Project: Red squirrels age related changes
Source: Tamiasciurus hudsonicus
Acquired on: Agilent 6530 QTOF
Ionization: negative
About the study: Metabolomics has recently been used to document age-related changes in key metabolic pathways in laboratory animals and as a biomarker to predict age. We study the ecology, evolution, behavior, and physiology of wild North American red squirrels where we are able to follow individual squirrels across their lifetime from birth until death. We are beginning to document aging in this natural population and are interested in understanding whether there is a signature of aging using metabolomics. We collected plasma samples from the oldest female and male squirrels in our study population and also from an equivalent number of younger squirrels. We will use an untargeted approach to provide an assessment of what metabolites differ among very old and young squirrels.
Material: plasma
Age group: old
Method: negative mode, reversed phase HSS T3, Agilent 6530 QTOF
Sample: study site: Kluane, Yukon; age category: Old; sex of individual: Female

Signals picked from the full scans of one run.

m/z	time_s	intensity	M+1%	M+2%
373.201	1215	2.3e3	-	-
239.165	1216	2.1e3	-	-
134.864	1217	1.5e3	-	-
580.326	1217	4.7e3	36	-
471.260	1217	4.5e3	28	-
119.908	1218	2.1e3	-	-
604.325	1218	1.5e3	52	-
163.897	1219	2.8e3	-	-
243.196	1219	2.2e3	-	-
267.197	1219	5.1e3	19	-
215.165	1220	4.1e3	14	-
289.123	1220	1.7e3	-	-
611.380	1221	9.1e3	36	10
596.320	1221	5.2e3	38	12
279.867	1221	1.8e3	-	-
219.848	1221	1.5e3	-	-
413.220	1221	6.9e3	23	-
401.232	1221	2.2e3	34	-
283.191	1222	3.7e3	15	-
497.276	1223	2.2e3	-	-
215.869	1223	1.9e3	-	-
397.223	1223	4.7e3	-	-
447.259	1223	2.4e3	28	-
237.150	1223	2.4e3	-	-
381.227	1224	3.7e3	24	-
453.211	1224	6.5e3	25	-
349.227	1224	4.4e3	27	-
195.139	1224	2.1e3	-	-
351.210	1224	1.8e3	-	-
371.197	1224	1.8e3	19	-
443.187	1225	2.7e3	-	-
421.202	1225	2.4e3	-	-
271.191	1226	5.7e3	18	-
609.363	1226	2.7e3	44	-
221.155	1227	5.9e3	16	-
307.190	1227	4.1e3	26	-
257.131	1227	2.2e3	-	-
315.196	1228	2.4e3	-	-
239.165	1229	9.2e3	16	-
349.228	1229	4.2e3	21	-
